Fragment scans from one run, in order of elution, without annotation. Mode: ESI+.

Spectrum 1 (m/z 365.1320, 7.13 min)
172.0854 = 100 / 253.0816 = 87 / 80.9280 = 84 / 307.1454 = 81 / 129.0753 = 73 / 217.1031 = 68 / 85.0815 = 62 / 348.8299 = 61
171.1712 = 59 / 192.1046 = 58 / 263.1225 = 58 / 184.8746 = 57 / 201.8980 = 57 / 200.1926 = 56 / 190.0572 = 53 / 204.0704 = 53
119.0284 = 52 / 243.1430 = 52 / 284.2860 = 52 / 362.3319 = 52 / 220.8835 = 51 / 223.0694 = 49

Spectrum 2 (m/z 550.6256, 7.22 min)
550.6249 = 100 / 548.6089 = 13 / 509.5424 = 13 / 211.0416 = 10 / 199.1645 = 10 / 380.3316 = 9 / 350.1346 = 9 / 113.1148 = 9
508.5416 = 9 / 376.8851 = 8 / 240.2657 = 8 / 146.9694 = 7 / 232.0448 = 7 / 296.0567 = 7 / 181.0589 = 7 / 239.9022 = 7
88.0618 = 7 / 237.1450 = 7 / 337.9703 = 7 / 457.3719 = 7 / 284.7959 = 7 / 176.0567 = 7

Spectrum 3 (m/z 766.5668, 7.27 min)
184.0620 = 100 / 766.5714 = 19 / 146.9693 = 17 / 184.1001 = 16 / 185.0695 = 14 / 707.4904 = 12 / 67.0401 = 11 / 389.2968 = 11
587.5347 = 11 / 210.1357 = 10 / 195.1282 = 10 / 231.1342 = 9 / 260.0841 = 9 / 554.3641 = 9 / 368.0419 = 9 / 508.4974 = 9
238.8933 = 8 / 87.0257 = 8 / 121.0915 = 8 / 342.8669 = 8 / 85.0797 = 8 / 108.0719 = 8

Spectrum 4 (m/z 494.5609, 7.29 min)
494.5611 = 100 / 491.5578 = 10 / 242.2732 = 10 / 242.8490 = 9 / 198.9011 = 9 / 269.2628 = 9 / 185.8748 = 9 / 176.0516 = 8
165.1520 = 8 / 454.3379 = 8 / 269.0834 = 8 / 284.2833 = 8 / 492.2857 = 8 / 317.9598 = 8 / 316.1652 = 7 / 210.0467 = 7
245.8323 = 7 / 491.5270 = 7 / 381.1806 = 7 / 244.2545 = 7 / 492.4926 = 7 / 240.2722 = 6

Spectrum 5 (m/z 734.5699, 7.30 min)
184.0625 = 100 / 167.0863 = 13 / 215.1366 = 7 / 187.1227 = 7 / 407.0236 = 7 / 523.5942 = 7 / 234.1668 = 6 / 350.9353 = 6
415.2747 = 6 / 227.0843 = 6 / 286.9172 = 6 / 166.0884 = 6 / 170.1198 = 6 / 171.1352 = 6 / 168.0645 = 6 / 256.8022 = 5
293.0683 = 5 / 330.8890 = 5 / 226.9465 = 5 / 393.7264 = 5 / 124.0743 = 5 / 124.9834 = 5

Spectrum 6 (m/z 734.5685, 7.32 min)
184.0626 = 100 / 734.5769 = 28 / 95.0660 = 14 / 508.5472 = 14 / 80.9281 = 13 / 166.0858 = 13 / 404.7646 = 12 / 524.5907 = 12
588.5392 = 11 / 591.4158 = 11 / 522.5983 = 10 / 732.7097 = 10 / 627.4276 = 10 / 171.1403 = 10 / 253.9144 = 10 / 503.3692 = 10
167.9923 = 9 / 346.1771 = 9 / 490.1703 = 9 / 522.6802 = 9 / 132.1018 = 9 / 278.1823 = 9

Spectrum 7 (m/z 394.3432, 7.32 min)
394.3424 = 100 / 134.0819 = 47 / 116.0883 = 15 / 135.0857 = 14 / 211.1371 = 14 / 216.0414 = 13 / 172.1509 = 12 / 200.1957 = 12
108.0617 = 12 / 186.2100 = 12 / 187.0845 = 12 / 161.0439 = 11 / 284.2798 = 11 / 388.0157 = 11 / 88.0582 = 11 / 107.0534 = 11
375.1739 = 10 / 284.8969 = 10 / 332.4022 = 10 / 304.7188 = 10 / 106.0478 = 10 / 211.0389 = 9

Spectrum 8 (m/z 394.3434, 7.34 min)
394.3438 = 100 / 134.0821 = 27 / 171.0726 = 21 / 322.2543 = 20 / 135.0868 = 20 / 184.8776 = 14 / 149.0079 = 13 / 233.1001 = 13
295.9407 = 13 / 134.9828 = 13 / 295.1581 = 12 / 323.2600 = 12 / 256.2481 = 12 / 200.1872 = 12 / 161.0792 = 11 / 172.0778 = 11
80.9274 = 11 / 286.1801 = 11 / 199.1562 = 10 / 229.2282 = 10 / 285.1385 = 10 / 335.9308 = 10

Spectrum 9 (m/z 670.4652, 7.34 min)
119.0690 = 100 / 129.0425 = 26 / 120.0727 = 22 / 262.1241 = 17 / 654.4447 = 17 / 278.7694 = 16 / 85.0064 = 16 / 166.0839 = 16
124.0698 = 16 / 287.9821 = 16 / 187.0220 = 15 / 307.0413 = 15 / 133.0481 = 15 / 295.0864 = 15 / 148.0730 = 14 / 151.0979 = 14
492.1836 = 14 / 176.0515 = 14 / 118.8833 = 13 / 111.0249 = 13 / 165.1008 = 13 / 420.1133 = 13

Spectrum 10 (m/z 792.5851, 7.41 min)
184.0604 = 100 / 605.5479 = 62 / 185.0633 = 41 / 230.1280 = 32 / 588.5480 = 32 / 509.5510 = 25 / 284.1920 = 24 / 508.5378 = 24
146.9680 = 24 / 733.5123 = 22 / 607.5374 = 22 / 792.5885 = 22 / 788.5949 = 21 / 587.5373 = 21 / 242.2756 = 20 / 232.1900 = 20
270.2319 = 19 / 227.1736 = 19 / 146.0956 = 18 / 186.0821 = 18 / 205.0968 = 18 / 371.1333 = 18

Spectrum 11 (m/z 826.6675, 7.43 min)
184.0618 = 100 / 826.6681 = 27 / 185.0659 = 10 / 226.9436 = 8 / 438.4931 = 7 / 630.4034 = 7 / 95.0660 = 6 / 351.0392 = 6
135.0081 = 6 / 61.9594 = 6 / 98.9768 = 6 / 540.9293 = 6 / 309.3235 = 6 / 333.3159 = 6 / 452.9402 = 6 / 810.6750 = 6
468.1484 = 5 / 477.8414 = 5 / 823.5318 = 5 / 643.5824 = 5 / 764.6578 = 5 / 134.8396 = 5

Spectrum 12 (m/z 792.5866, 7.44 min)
184.0629 = 100 / 792.5856 = 31 / 185.0654 = 30 / 146.9688 = 29 / 733.5147 = 25 / 734.5068 = 25 / 587.5372 = 22 / 737.5369 = 18
230.1347 = 16 / 455.1216 = 16 / 606.5507 = 15 / 188.0864 = 14 / 588.5378 = 13 / 216.9803 = 13 / 534.9079 = 13 / 723.4938 = 12
749.0280 = 12 / 509.5291 = 12 / 125.1172 = 11 / 441.2299 = 11 / 227.1649 = 11 / 492.3730 = 11

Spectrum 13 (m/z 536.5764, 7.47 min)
536.5751 = 100 / 282.2746 = 26 / 284.3282 = 23 / 284.2861 = 13 / 282.3146 = 13 / 270.3043 = 12 / 508.5514 = 12 / 216.9200 = 10
175.0164 = 9 / 276.0543 = 9 / 390.6908 = 9 / 263.9587 = 9 / 134.9920 = 8 / 406.6665 = 8 / 291.0874 = 8 / 344.0720 = 8
457.8061 = 8 / 103.9903 = 8 / 177.0342 = 8 / 462.6507 = 7 / 499.6074 = 7 / 211.1255 = 7

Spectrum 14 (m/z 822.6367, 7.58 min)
184.0621 = 100 / 763.5638 = 26 / 226.9393 = 16 / 822.6408 = 14 / 820.6777 = 13 / 218.9100 = 12 / 95.0699 = 12 / 422.8741 = 11
276.1768 = 10 / 764.5681 = 10 / 270.9717 = 10 / 185.0699 = 10 / 78.0950 = 9 / 355.9583 = 9 / 364.2500 = 9 / 732.1828 = 9
820.6122 = 9 / 537.2743 = 9 / 165.1903 = 9 / 216.9157 = 9 / 314.2734 = 9 / 613.5383 = 9

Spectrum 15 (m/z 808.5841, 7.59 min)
184.0615 = 100 / 146.9685 = 47 / 808.5887 = 38 / 625.5162 = 36 / 749.5089 = 34 / 86.0758 = 20 / 200.9433 = 20 / 750.5115 = 17
185.0724 = 16 / 265.2453 = 15 / 626.5186 = 15 / 207.9885 = 13 / 751.5471 = 13 / 522.5971 = 13 / 603.5333 = 12 / 164.9774 = 11
83.8682 = 11 / 804.5690 = 11 / 337.7078 = 10 / 151.0369 = 10 / 337.3462 = 10 / 339.2845 = 10

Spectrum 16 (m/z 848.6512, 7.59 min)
184.0631 = 100 / 782.5643 = 52 / 848.6502 = 35 / 783.5652 = 31 / 789.5806 = 23 / 95.0661 = 21 / 158.9542 = 18 / 546.9572 = 17
336.9228 = 17 / 338.0985 = 17 / 337.1131 = 15 / 480.8146 = 14 / 644.6740 = 14 / 410.8497 = 13 / 790.5843 = 13 / 789.6625 = 13
846.5469 = 13 / 723.4953 = 12 / 794.6028 = 12 / 58.9860 = 11 / 370.8893 = 11 / 724.4894 = 11

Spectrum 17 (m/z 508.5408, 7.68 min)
508.5457 = 100 / 284.2867 = 28 / 256.2555 = 13 / 184.8745 = 11 / 406.2008 = 11 / 345.0270 = 10 / 164.8834 = 10 / 408.9901 = 10
235.0920 = 10 / 419.3754 = 10 / 285.3002 = 10 / 414.9132 = 9 / 306.8004 = 9 / 289.9010 = 9 / 448.1882 = 9 / 200.8541 = 8
256.8207 = 8 / 217.7450 = 8 / 274.8232 = 8 / 238.9057 = 7 / 198.8530 = 7 / 338.8257 = 7

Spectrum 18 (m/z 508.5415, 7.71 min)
508.5427 = 100 / 133.0700 = 15 / 367.8666 = 14 / 175.9644 = 12 / 197.0854 = 12 / 218.9320 = 12 / 89.0367 = 12 / 256.2574 = 12
260.0072 = 12 / 101.0427 = 11 / 257.8064 = 11 / 505.4225 = 11 / 476.0397 = 11 / 372.0343 = 11 / 185.1776 = 10 / 184.0620 = 8
365.1302 = 8 / 270.3205 = 8 / 360.1898 = 8 / 351.1807 = 8 / 425.7835 = 8 / 429.2444 = 8

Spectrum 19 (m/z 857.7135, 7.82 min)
184.0620 = 100 / 185.0640 = 20 / 854.7153 = 16 / 239.2222 = 14 / 523.0023 = 13 / 615.8785 = 13 / 333.9331 = 12 / 647.8010 = 12
688.7692 = 12 / 735.7631 = 12 / 124.9882 = 11 / 337.0893 = 11 / 793.6379 = 11 / 306.7241 = 11 / 601.5475 = 11 / 579.8025 = 10
782.6049 = 10 / 160.0764 = 10 / 604.2566 = 10 / 145.8820 = 10 / 391.8505 = 10 / 771.7762 = 10

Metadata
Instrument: maXis
Sample: method: C18 reversed-phase, positive ESI, maXis qTOF; run type: blank
Dataset: Cross Sectional CF Sputum Samples
Tags: cystic fibrosis, sputum
